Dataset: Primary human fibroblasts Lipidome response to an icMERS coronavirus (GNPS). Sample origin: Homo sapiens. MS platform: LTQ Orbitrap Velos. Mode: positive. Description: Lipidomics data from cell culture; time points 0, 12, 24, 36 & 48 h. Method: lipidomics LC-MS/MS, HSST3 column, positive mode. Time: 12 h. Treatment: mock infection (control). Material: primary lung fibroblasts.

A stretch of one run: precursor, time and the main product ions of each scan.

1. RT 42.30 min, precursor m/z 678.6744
peak_list = [(184.0271, 54), (312.3325, 348), (323.3126, 53), (618.6614, 103), (619.5272, 96), (620.5718, 67), (621.5399, 64), (622.6285, 82), (623.5219, 49), (635.5696, 58), (646.7220, 71), (660.8290, 360), (661.5822, 999), (662.5793, 252)]

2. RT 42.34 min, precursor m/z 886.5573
peak_list = [(485.2570, 601), (509.2819, 999), (574.4263, 178), (603.3745, 133), (701.6410, 347), (726.6550, 133), (799.7380, 227), (801.6062, 144), (812.3800, 192), (826.6263, 201), (827.6216, 516), (850.6528, 250), (868.6298, 742), (869.5829, 424)]

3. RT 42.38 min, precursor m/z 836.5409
peak_list = [(184.1422, 48), (356.1665, 54), (357.2113, 103), (629.7085, 153), (651.7378, 999), (738.6982, 51), (748.6335, 61), (749.6729, 460), (750.6719, 53), (776.8755, 81), (777.7908, 266), (778.7758, 49), (818.6302, 137), (819.6923, 60)]

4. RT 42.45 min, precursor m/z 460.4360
peak_list = [(113.1038, 248), (130.9906, 999), (149.0647, 56), (191.1480, 61), (339.4053, 82), (359.4254, 144), (383.3538, 94), (400.2265, 91), (404.3547, 228), (415.3769, 93), (424.7612, 62), (425.3974, 99), (442.3804, 471), (443.3617, 391)]

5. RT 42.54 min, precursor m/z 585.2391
peak_list = [(211.1264, 164), (339.9911, 130), (371.3127, 13), (475.4293, 10), (525.4738, 12), (566.5889, 63), (568.1581, 999), (569.0955, 14)]

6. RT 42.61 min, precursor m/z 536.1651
peak_list = [(149.0444, 504), (167.0549, 150), (221.0835, 106), (223.0629, 105), (225.0420, 40), (239.0940, 68), (281.0503, 596), (299.0609, 999), (326.9643, 42), (341.0169, 84), (344.9752, 207), (359.0273, 151), (415.0352, 470), (503.1039, 33)]

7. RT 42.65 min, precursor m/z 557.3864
peak_list = [(324.7071, 55), (371.2979, 73), (481.2985, 58), (483.3976, 58), (497.4741, 78), (498.7733, 68), (499.4529, 100), (500.3994, 116), (501.3819, 999), (521.5113, 66), (538.7768, 161), (539.5419, 475), (540.4481, 251), (549.1528, 147)]

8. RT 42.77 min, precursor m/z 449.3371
peak_list = [(123.0934, 39), (165.1292, 120), (183.1591, 52), (351.4279, 47), (389.3469, 90), (391.4014, 73), (393.3470, 95), (413.4776, 71), (417.3959, 46), (419.4129, 72), (421.4696, 46), (431.4168, 999), (432.2952, 115), (433.1533, 45)]

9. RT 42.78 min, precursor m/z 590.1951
peak_list = [(97.0636, 31), (108.0347, 33), (121.0646, 44), (133.0854, 273), (165.0905, 88), (247.2048, 107), (251.1358, 31), (288.2512, 27), (291.2308, 188), (306.9194, 29), (378.9901, 30), (404.0599, 29), (493.2438, 32), (590.1922, 999)]

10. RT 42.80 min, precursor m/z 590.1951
peak_list = [(291.2075, 29), (445.4053, 27), (528.5796, 29), (529.6535, 85), (530.5080, 60), (531.6385, 57), (532.5662, 64), (534.4832, 35), (545.6015, 28), (555.3702, 34), (558.7122, 27), (571.5811, 191), (572.5349, 411), (573.4953, 999)]

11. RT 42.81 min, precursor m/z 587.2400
peak_list = [(211.1811, 72), (212.1567, 36), (340.1062, 32), (341.1069, 21), (342.0686, 70), (459.3527, 14), (511.5106, 12), (526.6000, 34), (527.5087, 32), (529.3741, 41), (531.4189, 31), (545.5554, 17), (568.6274, 75), (570.0779, 999)]

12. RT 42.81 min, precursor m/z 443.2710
peak_list = [(130.0859, 19), (275.0821, 28), (324.3252, 10), (331.1446, 400), (356.3868, 27), (387.2068, 999), (443.2691, 831)]

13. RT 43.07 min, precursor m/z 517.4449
peak_list = [(98.0962, 9), (140.1065, 16), (251.1970, 107), (291.2287, 7), (331.2593, 10), (333.2746, 19), (363.3221, 245), (389.3387, 12), (405.3196, 420), (443.3827, 12), (445.3996, 42), (446.3579, 8), (502.4209, 68), (517.4442, 999)]

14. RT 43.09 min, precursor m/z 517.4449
peak_list = [(363.3695, 172), (405.4086, 999), (406.3738, 43), (429.5164, 12), (443.4302, 13), (460.4463, 10), (461.4581, 36), (473.5237, 11), (485.4751, 13), (499.5684, 120), (500.5048, 35), (503.5041, 12)]

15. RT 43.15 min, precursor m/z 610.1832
peak_list = [(149.0443, 163), (167.0548, 48), (221.0835, 248), (239.0939, 161), (266.9982, 36), (281.0503, 117), (285.0088, 270), (299.0608, 209), (344.9747, 51), (355.0686, 999), (400.9836, 105), (415.0353, 100), (418.9942, 70), (489.0533, 25)]

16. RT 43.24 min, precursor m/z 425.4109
peak_list = [(295.2458, 69), (323.2884, 107), (337.2777, 112), (341.3518, 69), (351.2752, 108), (365.4128, 307), (366.3299, 203), (367.3369, 162), (369.2721, 240), (371.4341, 59), (389.3831, 141), (393.4665, 51), (407.3781, 999), (408.4614, 301)]

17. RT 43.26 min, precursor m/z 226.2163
peak_list = [(113.1115, 17), (136.0830, 26), (150.1033, 292), (155.1845, 35), (166.0952, 428), (167.1572, 999), (169.1909, 33), (181.1451, 15), (184.1935, 54), (198.1427, 39), (203.2470, 11), (208.1671, 270), (209.1764, 111), (222.2230, 20)]

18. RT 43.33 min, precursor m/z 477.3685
peak_list = [(285.1573, 34), (403.3524, 58), (415.3876, 41), (417.3787, 101), (419.3766, 134), (420.4409, 64), (421.3799, 115), (431.5001, 66), (435.5206, 38), (441.5000, 105), (458.5575, 95), (459.4372, 999), (460.3139, 280), (469.1958, 38)]

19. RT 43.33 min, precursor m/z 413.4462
peak_list = [(95.0853, 39), (109.1006, 30), (111.0439, 54), (123.1170, 26), (129.0543, 47), (135.1157, 27), (171.0047, 101), (189.0150, 239), (245.1518, 40), (298.3104, 39), (301.1398, 999), (302.1431, 28), (353.3550, 26), (395.3290, 35)]

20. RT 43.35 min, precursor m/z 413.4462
peak_list = [(245.2018, 106), (255.2296, 223), (269.2102, 181), (287.2321, 117), (301.1349, 387), (302.1844, 103), (313.1812, 88), (339.0827, 94), (353.3881, 110), (355.4114, 95), (357.3585, 159), (371.3253, 85), (395.3153, 999), (396.2948, 252)]

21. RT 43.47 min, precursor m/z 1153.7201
peak_list = [(502.8419, 501), (522.7225, 394), (665.4816, 484), (726.4513, 344), (845.8827, 859), (846.7384, 999), (1011.8148, 560), (1021.8335, 346), (1066.7098, 399), (1090.6171, 449), (1097.8148, 373), (1124.3351, 796), (1135.8611, 592), (1136.9204, 560)]

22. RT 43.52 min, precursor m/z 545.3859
peak_list = [(419.3386, 64), (457.5074, 119), (471.4222, 368), (482.5583, 67), (485.4559, 172), (487.4256, 196), (488.4435, 129), (489.4214, 486), (500.5636, 158), (501.5262, 73), (509.4888, 117), (526.6861, 157), (527.5338, 999), (528.5252, 189)]

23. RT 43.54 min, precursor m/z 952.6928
peak_list = [(227.1771, 647), (227.9265, 22), (255.2348, 999), (271.2779, 11), (287.1187, 15), (359.4095, 16), (387.4521, 12), (487.3813, 34), (515.5256, 37), (531.4611, 22), (559.5245, 17), (867.6459, 11), (934.2625, 18), (935.6865, 259)]

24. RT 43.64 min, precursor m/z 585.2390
peak_list = [(211.1081, 233), (247.1233, 39), (340.0504, 172), (371.3416, 56), (472.5226, 60), (475.5077, 35), (525.3961, 51), (527.4594, 46), (529.5253, 48), (552.6213, 155), (553.4893, 102), (566.4903, 150), (567.6801, 734), (568.3116, 999)]

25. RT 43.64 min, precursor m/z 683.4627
peak_list = [(146.9811, 65), (252.2674, 120), (253.2712, 38), (256.2624, 23), (264.2677, 999), (265.2711, 402), (282.2780, 99), (283.2817, 35), (500.4419, 434), (504.5130, 34), (505.5163, 31), (521.5103, 26), (552.6057, 51), (624.4341, 203)]

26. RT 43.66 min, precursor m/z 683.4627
peak_list = [(264.2771, 483), (265.2520, 118), (429.1777, 96), (502.5571, 737), (503.6583, 420), (504.6844, 113), (520.5914, 232), (521.6136, 121), (552.8120, 42), (623.5367, 54), (624.5491, 999), (625.6218, 54), (665.7668, 118), (666.4196, 203)]

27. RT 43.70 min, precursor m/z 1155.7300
peak_list = [(309.2633, 526), (343.1475, 496), (707.4961, 487), (744.9108, 603), (805.8694, 799), (845.7980, 461), (847.8926, 599), (881.7019, 507), (1007.6307, 951), (1021.7334, 480), (1068.7477, 644), (1069.5392, 815), (1119.9001, 999), (1138.1373, 535)]

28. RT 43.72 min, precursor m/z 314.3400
peak_list = [(296.3922, 999)]

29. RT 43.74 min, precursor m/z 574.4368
peak_list = [(308.2813, 171), (461.4825, 257), (462.4382, 232), (475.4712, 130), (487.3967, 622), (514.4792, 200), (516.4824, 178), (528.4407, 138), (539.4103, 165), (542.5237, 271), (555.5463, 380), (556.5564, 999), (557.4062, 535), (565.2803, 142)]

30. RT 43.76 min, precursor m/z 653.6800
peak_list = [(255.2295, 56), (283.1921, 27), (326.3449, 475), (327.3428, 999), (328.4023, 490), (341.2921, 10), (579.5900, 10), (593.5219, 26), (595.5286, 28), (597.4994, 25), (617.6696, 12), (621.7299, 36), (635.6320, 63), (636.5178, 30)]

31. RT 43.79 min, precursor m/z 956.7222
peak_list = [(227.1689, 678), (228.0650, 32), (255.2222, 999), (256.1067, 53), (271.2899, 33), (283.3138, 16), (299.2901, 53), (315.2712, 14), (359.3167, 59), (387.3278, 79), (403.4460, 16), (685.5383, 20), (938.6760, 36), (939.8094, 141)]

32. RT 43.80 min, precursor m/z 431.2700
peak_list = [(118.0962, 18), (208.9552, 14), (314.3902, 131), (318.9918, 88), (320.9854, 140), (343.1138, 26), (375.2682, 999), (376.2101, 21), (413.4098, 51)]

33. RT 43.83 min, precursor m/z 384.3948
peak_list = [(225.2184, 18), (230.2864, 21), (268.3057, 17), (285.1787, 16), (297.1008, 26), (300.3630, 21), (310.3881, 211), (323.3386, 881), (324.2061, 73), (326.2070, 18), (349.3893, 34), (354.3722, 17), (366.4033, 999), (367.3683, 327)]

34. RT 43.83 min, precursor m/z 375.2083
peak_list = [(109.1010, 8), (123.1165, 8), (135.0800, 9), (151.0748, 7), (263.0823, 175), (319.1448, 730), (375.2069, 999)]

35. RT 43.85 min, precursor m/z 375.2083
peak_list = [(123.0639, 14), (189.1183, 15), (263.0622, 26), (319.1580, 999), (320.0857, 22), (357.2450, 79), (358.2518, 11)]

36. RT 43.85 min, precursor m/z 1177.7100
peak_list = [(722.5528, 12), (723.5559, 20), (724.5570, 32), (884.6045, 146), (885.6080, 406), (886.6105, 999), (1133.7162, 111), (1159.7061, 26), (1177.7053, 97)]

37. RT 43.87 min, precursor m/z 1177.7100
peak_list = [(884.7866, 159), (885.7758, 427), (886.7611, 999), (887.8215, 27), (1133.9305, 27), (1159.9426, 50)]

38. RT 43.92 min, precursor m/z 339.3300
peak_list = [(81.0866, 21), (95.1259, 34), (97.1154, 68), (109.1456, 39), (111.1472, 52), (123.1404, 37), (125.0940, 25), (137.0813, 52), (249.2929, 122), (265.2875, 47), (267.2766, 999), (268.2082, 32), (321.3707, 65), (322.3686, 47)]

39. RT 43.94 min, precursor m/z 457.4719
peak_list = [(229.2250, 171), (271.2005, 78), (311.2746, 90), (325.3219, 164), (331.2645, 125), (345.2128, 89), (369.0949, 87), (383.2652, 95), (397.3106, 153), (399.2612, 193), (401.2107, 339), (421.4644, 90), (439.3978, 999), (440.3459, 423)]

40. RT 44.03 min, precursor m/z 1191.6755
peak_list = [(158.9960, 58), (170.9959, 146), (185.0115, 31), (201.0064, 60), (219.0168, 43), (261.0274, 999), (279.0379, 321), (380.2458, 138), (392.2458, 35), (542.2988, 71), (722.5527, 35), (884.6034, 600), (900.5787, 164), (1147.6946, 79)]

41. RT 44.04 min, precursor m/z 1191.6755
peak_list = [(380.3298, 14), (542.3547, 155), (654.3782, 12), (662.4810, 20), (762.6302, 11), (780.7595, 44), (882.6685, 30), (884.7665, 439), (900.7164, 999), (901.7516, 27), (988.8572, 14), (1147.8605, 22), (1173.7994, 110)]

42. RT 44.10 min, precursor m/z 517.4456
peak_list = [(251.2070, 16), (363.3523, 172), (405.3778, 999), (406.2865, 17), (445.4660, 43), (502.4944, 133)]

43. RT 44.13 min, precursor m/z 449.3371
peak_list = [(109.1230, 39), (165.1814, 42), (321.3853, 39), (389.3210, 82), (391.4474, 133), (393.3159, 133), (403.4744, 42), (407.4940, 46), (413.5084, 112), (417.4894, 82), (430.7024, 48), (431.4256, 999), (432.4649, 61), (433.1980, 57)]

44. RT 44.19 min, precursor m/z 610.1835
peak_list = [(149.0444, 158), (167.0550, 48), (221.0836, 259), (239.0941, 165), (266.9979, 38), (281.0505, 114), (285.0090, 268), (299.0610, 218), (344.9757, 46), (355.0689, 999), (400.9836, 102), (415.0355, 100), (418.9942, 80), (489.0544, 24)]

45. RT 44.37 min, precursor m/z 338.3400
peak_list = [(109.1459, 22), (165.2083, 34), (170.1376, 33), (193.2202, 25), (198.1270, 59), (212.2032, 23), (251.2551, 41), (254.3038, 80), (268.3017, 84), (303.3622, 549), (320.3465, 174), (321.3531, 999), (322.3257, 24)]

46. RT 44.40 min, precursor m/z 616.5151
peak_list = [(123.1166, 288), (133.0851, 58), (141.1271, 148), (192.0829, 47), (266.0626, 42), (314.0853, 65), (355.9719, 38), (358.0744, 45), (363.1689, 75), (364.1758, 99), (414.3575, 45), (552.9864, 40), (558.4599, 999), (559.2080, 46)]

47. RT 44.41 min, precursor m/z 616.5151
peak_list = [(141.0163, 148), (359.1242, 200), (470.3500, 161), (476.4227, 479), (540.4131, 162), (556.4883, 164), (557.4659, 264), (558.5397, 999), (559.5417, 144), (581.4663, 185), (597.5432, 203), (598.5833, 869), (599.5498, 889), (607.6731, 340)]

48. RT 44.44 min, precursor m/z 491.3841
peak_list = [(165.1324, 36), (403.3695, 58), (417.4443, 84), (431.5009, 134), (433.4588, 172), (434.3948, 45), (435.3087, 202), (447.3867, 44), (455.4059, 121), (459.3376, 68), (463.4356, 41), (473.4518, 999), (474.4714, 150), (482.9000, 43)]

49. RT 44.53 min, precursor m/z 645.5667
peak_list = [(96.0970, 68), (106.8962, 54), (110.8646, 66), (123.1160, 58), (133.0860, 70), (158.8908, 61), (174.8740, 61), (208.0608, 64), (257.7175, 74), (282.6859, 59), (392.0864, 63), (558.4604, 999), (627.5190, 76)]

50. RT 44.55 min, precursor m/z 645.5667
peak_list = [(387.3991, 58), (441.3687, 55), (460.3627, 67), (513.2750, 60), (533.5179, 97), (557.2988, 69), (558.6050, 999), (569.6346, 65), (583.6948, 101), (585.7433, 127), (587.5678, 199), (613.7283, 75), (627.5938, 640), (628.4786, 389)]

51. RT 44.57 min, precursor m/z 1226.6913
peak_list = [(341.2336, 152), (353.3762, 128), (625.3018, 472), (762.8173, 258), (902.7820, 260), (909.7086, 999), (1053.9832, 133), (1073.3733, 171), (1136.6465, 205), (1170.2532, 190), (1182.1366, 304), (1189.1292, 343), (1194.9066, 333), (1208.8561, 751)]

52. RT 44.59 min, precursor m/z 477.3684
peak_list = [(137.1653, 42), (307.2451, 54), (359.3471, 43), (393.3267, 44), (403.2263, 92), (417.3979, 94), (419.4196, 98), (420.4873, 41), (421.3235, 101), (441.4803, 48), (445.4391, 39), (448.4683, 34), (459.4337, 999), (460.4364, 224)]

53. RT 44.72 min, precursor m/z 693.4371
peak_list = [(184.0726, 999), (185.0762, 193), (186.0770, 54), (401.1857, 50), (437.2049, 33), (457.2467, 102), (523.2620, 25), (563.2934, 19), (579.3175, 50), (581.3063, 20), (635.3859, 56), (637.3622, 23), (656.6006, 20), (665.4299, 320)]

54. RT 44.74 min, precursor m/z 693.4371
peak_list = [(184.1214, 220), (553.4471, 58), (563.5696, 54), (593.2443, 51), (619.4485, 83), (633.5316, 147), (634.8798, 85), (635.5051, 999), (637.4835, 341), (661.6109, 52), (665.5795, 435), (674.9789, 191), (675.6078, 378), (676.5587, 159)]

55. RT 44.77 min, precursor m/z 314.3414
peak_list = [(296.3389, 999)]

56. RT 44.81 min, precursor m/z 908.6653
peak_list = [(227.1518, 731), (227.8299, 18), (255.1924, 999), (255.9245, 31), (359.3386, 19), (487.4896, 40), (515.3754, 34), (531.4684, 17), (559.4497, 26), (648.6856, 15), (681.5372, 14), (863.1155, 24), (890.7621, 55), (891.7241, 276)]

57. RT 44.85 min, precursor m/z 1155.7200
peak_list = [(337.2633, 564), (647.6255, 504), (651.4858, 539), (741.5947, 410), (833.3815, 485), (875.7560, 999), (965.2577, 431), (967.7867, 427), (980.0530, 477), (986.7075, 514), (1068.7434, 552), (1086.7269, 631), (1119.9633, 434), (1137.5243, 706)]

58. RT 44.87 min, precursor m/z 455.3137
peak_list = [(217.2162, 86), (239.2703, 64), (245.3039, 150), (267.3253, 93), (315.2607, 122), (329.3010, 98), (367.3489, 112), (395.4006, 99), (397.4193, 82), (399.4083, 178), (413.4758, 364), (419.4708, 87), (437.4397, 999), (438.4310, 337)]

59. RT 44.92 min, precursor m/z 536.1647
peak_list = [(104.1069, 77), (149.0445, 499), (167.0551, 142), (184.0728, 37), (221.0836, 101), (223.0631, 101), (239.0943, 64), (281.0506, 594), (299.0612, 999), (326.9647, 49), (341.0170, 85), (344.9755, 213), (359.0278, 170), (415.0357, 476)]

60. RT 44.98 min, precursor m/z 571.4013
peak_list = [(95.0853, 33), (102.0911, 151), (103.0946, 45), (123.1165, 439), (124.1198, 246), (311.2932, 133), (312.2965, 258), (313.2996, 215), (368.3509, 348), (369.3545, 814), (370.3574, 999), (371.3604, 135), (395.3696, 30), (396.3722, 70)]

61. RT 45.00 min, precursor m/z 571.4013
peak_list = [(330.3521, 25), (368.4114, 349), (369.4296, 778), (370.4019, 999), (371.3356, 194), (441.4389, 23), (511.5084, 26), (513.4412, 36), (515.4378, 48), (527.4607, 25), (552.5754, 45), (553.5743, 188), (554.5164, 71), (563.0740, 94)]

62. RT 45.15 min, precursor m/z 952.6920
peak_list = [(227.1460, 645), (255.1704, 999), (255.9638, 26), (283.2705, 25), (287.0585, 80), (311.3420, 97), (437.3315, 23), (668.4012, 24), (833.7845, 21), (894.9364, 25), (916.6945, 34), (934.7684, 97), (935.7997, 157), (952.6840, 69)]

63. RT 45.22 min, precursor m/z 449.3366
peak_list = [(123.0996, 80), (151.1772, 40), (165.1971, 43), (237.2924, 37), (389.3958, 67), (391.4503, 124), (392.3527, 47), (393.4482, 59), (405.4608, 44), (407.4883, 60), (417.4293, 49), (431.4466, 999), (432.3200, 66), (433.2504, 39)]

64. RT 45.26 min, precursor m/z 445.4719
peak_list = [(132.1294, 999), (139.1822, 23), (149.0830, 21), (305.3233, 24), (307.3310, 81), (315.2330, 61), (333.3813, 24), (341.0318, 39), (371.4163, 21), (385.2831, 29), (389.3851, 48), (427.4220, 347), (429.1892, 644), (430.0563, 27)]

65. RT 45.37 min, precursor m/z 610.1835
peak_list = [(149.0444, 183), (167.0550, 63), (221.0836, 285), (239.0941, 169), (255.2311, 61), (266.9983, 44), (281.0505, 133), (285.0089, 324), (299.0610, 241), (344.9758, 59), (355.0688, 999), (400.9838, 126), (415.0352, 97), (418.9942, 82)]

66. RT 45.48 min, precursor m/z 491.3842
peak_list = [(403.3742, 48), (417.5112, 89), (431.4077, 277), (433.5304, 105), (434.5269, 149), (435.4614, 44), (445.3710, 70), (447.5070, 35), (455.5243, 75), (459.5308, 37), (472.5327, 71), (473.4982, 999), (474.4053, 115), (483.2741, 47)]

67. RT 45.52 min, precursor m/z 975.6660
peak_list = [(647.4755, 277), (783.8373, 226), (864.0563, 215), (889.6437, 293), (890.6852, 999), (901.7365, 234), (913.8057, 226), (915.8384, 202), (917.7991, 247), (918.7985, 195), (940.6826, 302), (944.7407, 236), (957.8000, 639), (958.9734, 199)]

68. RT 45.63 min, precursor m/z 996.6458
peak_list = [(519.5646, 365), (780.3949, 342), (828.6210, 264), (853.8248, 524), (869.4009, 257), (884.6405, 273), (909.8342, 343), (911.2496, 225), (920.8324, 304), (938.4849, 271), (960.7756, 393), (964.9047, 413), (978.7616, 999), (979.9281, 849)]

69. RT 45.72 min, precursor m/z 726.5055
peak_list = [(184.0164, 999), (585.5688, 21), (594.6276, 23), (627.6399, 50), (628.6664, 83), (641.1574, 30), (665.5707, 19), (666.6208, 155), (667.6182, 131), (668.6246, 33), (691.5521, 21), (694.7302, 21), (708.5757, 144), (709.5469, 46)]

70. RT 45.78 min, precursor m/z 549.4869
peak_list = [(211.2128, 106), (239.2741, 64), (265.2513, 145), (321.3460, 43), (475.5392, 62), (489.5634, 126), (491.5991, 44), (493.3538, 999), (494.3299, 77), (513.6127, 48), (517.6039, 46), (531.5171, 498), (532.5297, 70), (541.1038, 126)]

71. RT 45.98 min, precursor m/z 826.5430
peak_list = [(184.0453, 999), (627.6985, 150), (641.7115, 333), (685.7289, 108), (725.7993, 171), (726.7008, 114), (739.5773, 584), (741.6636, 244), (766.8009, 163), (767.6837, 581), (768.8387, 137), (782.6799, 106), (808.7858, 786), (809.6893, 130)]

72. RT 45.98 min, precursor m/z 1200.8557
peak_list = [(99.0437, 23), (111.0438, 24), (133.0854, 22), (155.0695, 22), (227.1996, 915), (255.2308, 420), (283.2623, 999), (336.0654, 120), (337.0693, 20), (866.5010, 19), (887.6183, 41), (1159.5807, 13)]

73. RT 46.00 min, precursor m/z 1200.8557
peak_list = [(255.2521, 186), (283.2804, 999), (299.3514, 35), (327.3958, 55), (557.5076, 42), (619.6083, 46), (866.7488, 65), (886.8243, 63), (887.9202, 195), (910.6426, 34), (958.1241, 34), (1113.8589, 32), (1182.9116, 704), (1183.9830, 350)]

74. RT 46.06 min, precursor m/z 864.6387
peak_list = [(227.2105, 693), (227.9456, 21), (255.2379, 999), (255.9996, 44), (463.3693, 115), (487.4875, 40), (509.2958, 270), (515.4931, 55), (540.5594, 17), (559.4510, 16), (665.5598, 15), (805.6600, 26), (846.9131, 76), (847.7469, 399)]

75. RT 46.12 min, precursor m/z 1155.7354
peak_list = [(572.5766, 845), (575.3700, 618), (748.8711, 790), (753.5465, 559), (770.5464, 474), (795.6180, 499), (799.6449, 747), (903.2959, 537), (935.9105, 907), (967.6548, 775), (1070.7328, 834), (1077.6910, 525), (1099.8247, 617), (1137.7135, 999)]

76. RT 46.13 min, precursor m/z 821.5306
peak_list = [(133.0856, 113), (184.0726, 605), (199.1685, 174), (227.1994, 591), (228.2035, 72), (255.2308, 229), (256.2359, 95), (269.2266, 67), (293.2258, 103), (309.2783, 149), (311.2359, 213), (339.2882, 999), (385.2728, 292), (821.5381, 89)]

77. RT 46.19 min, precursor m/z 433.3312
peak_list = [(85.1194, 184), (99.1028, 132), (127.0871, 436), (141.0990, 492), (149.0601, 140), (195.1446, 246), (275.1201, 993), (289.1107, 999), (293.2180, 252), (307.1317, 265), (315.3654, 87), (320.9801, 246), (322.9632, 199), (415.4417, 240)]

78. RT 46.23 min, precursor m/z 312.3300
peak_list = [(311.2944, 343), (312.1539, 6), (312.1721, 5), (312.1912, 5), (312.2317, 263), (312.3253, 999)]

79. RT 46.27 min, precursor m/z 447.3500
peak_list = [(85.1017, 197), (99.1316, 147), (133.1689, 103), (141.0522, 543), (149.0709, 96), (167.1172, 126), (289.1639, 946), (307.2466, 704), (349.4082, 79), (391.4139, 154), (406.3765, 69), (411.4547, 75), (429.4872, 999), (431.0757, 798)]

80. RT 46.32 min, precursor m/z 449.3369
peak_list = [(109.0560, 30), (123.0724, 57), (151.1974, 41), (165.1201, 36), (291.2080, 33), (307.3490, 40), (309.3211, 42), (375.4441, 30), (389.4441, 49), (391.3826, 178), (393.2812, 75), (431.4951, 999), (432.5271, 95), (433.2283, 36)]

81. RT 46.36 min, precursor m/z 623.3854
peak_list = [(91.0540, 16), (93.0698, 15), (95.0854, 28), (105.0698, 13), (109.1011, 14), (147.1161, 10), (343.0716, 68), (399.1345, 398), (455.1966, 999), (511.2591, 573), (567.3214, 42)]

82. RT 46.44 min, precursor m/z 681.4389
peak_list = [(146.9816, 51), (171.1380, 37), (184.0727, 999), (185.0760, 76), (227.1996, 102), (253.2201, 33), (281.2440, 34), (283.2626, 294), (284.2646, 41), (323.2567, 185), (324.2589, 49), (363.1710, 63), (556.4683, 487), (557.4709, 380)]

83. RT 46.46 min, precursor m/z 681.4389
peak_list = [(184.1205, 170), (323.4028, 146), (556.5538, 999), (557.6052, 640), (587.5140, 154), (593.5471, 142), (605.5760, 243), (607.2581, 130), (621.5743, 285), (623.6389, 367), (625.5417, 254), (662.7365, 246), (663.6855, 702), (664.5857, 328)]

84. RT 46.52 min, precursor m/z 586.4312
peak_list = [(109.1008, 600), (140.1429, 888), (141.9648, 433), (154.1197, 999), (176.8289, 440), (297.1650, 477), (357.9524, 486), (373.9647, 554), (556.6432, 502), (568.5109, 837)]

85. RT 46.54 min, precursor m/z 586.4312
peak_list = [(447.5029, 125), (460.4782, 85), (474.5381, 273), (526.5585, 135), (527.3987, 69), (528.5397, 230), (530.5231, 135), (531.4756, 132), (540.7798, 77), (542.4530, 65), (550.6036, 65), (554.4742, 223), (568.6499, 999), (569.4756, 857)]

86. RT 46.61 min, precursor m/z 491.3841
peak_list = [(417.4243, 69), (431.3961, 202), (433.4509, 105), (434.5099, 108), (435.4626, 92), (445.4857, 61), (447.4116, 45), (449.4656, 43), (455.4980, 99), (459.3889, 40), (472.7067, 51), (473.5024, 999), (474.4629, 91), (482.7811, 62)]

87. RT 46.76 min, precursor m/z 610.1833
peak_list = [(149.0444, 158), (167.0552, 48), (221.0835, 256), (225.0418, 26), (239.0940, 163), (266.9982, 31), (281.0504, 129), (285.0089, 266), (299.0609, 206), (344.9756, 48), (355.0688, 999), (400.9836, 102), (415.0355, 93), (418.9941, 68)]

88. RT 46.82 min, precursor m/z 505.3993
peak_list = [(281.1181, 44), (283.1219, 54), (321.3992, 26), (407.4042, 106), (408.4423, 29), (417.3357, 80), (431.4721, 47), (445.5460, 88), (449.4534, 50), (469.5144, 107), (473.5302, 54), (487.4644, 999), (488.4017, 101), (496.8428, 101)]

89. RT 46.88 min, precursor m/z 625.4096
peak_list = [(201.0474, 42), (251.0943, 111), (341.1463, 81), (387.3270, 29), (393.3521, 23), (411.3455, 73), (503.5181, 87), (515.4207, 295), (517.4371, 411), (533.4189, 430), (568.4808, 21), (569.4030, 121), (607.4570, 999), (608.3195, 28)]

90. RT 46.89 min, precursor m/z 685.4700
peak_list = [(149.0443, 376), (184.0728, 315), (221.0834, 400), (225.0418, 389), (239.0936, 257), (285.0091, 218), (341.0164, 483), (342.0173, 510), (355.0687, 514), (356.0691, 646), (359.0273, 999), (360.0275, 891), (429.0865, 305), (430.0877, 452)]

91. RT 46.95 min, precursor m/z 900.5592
peak_list = [(133.0860, 94), (146.8538, 27), (184.0729, 999), (225.2231, 29), (270.1967, 28), (281.2464, 399), (300.9397, 33), (309.2779, 361), (318.1401, 27), (497.2382, 27), (554.0636, 32), (600.7640, 27), (637.6618, 29), (795.4547, 27)]
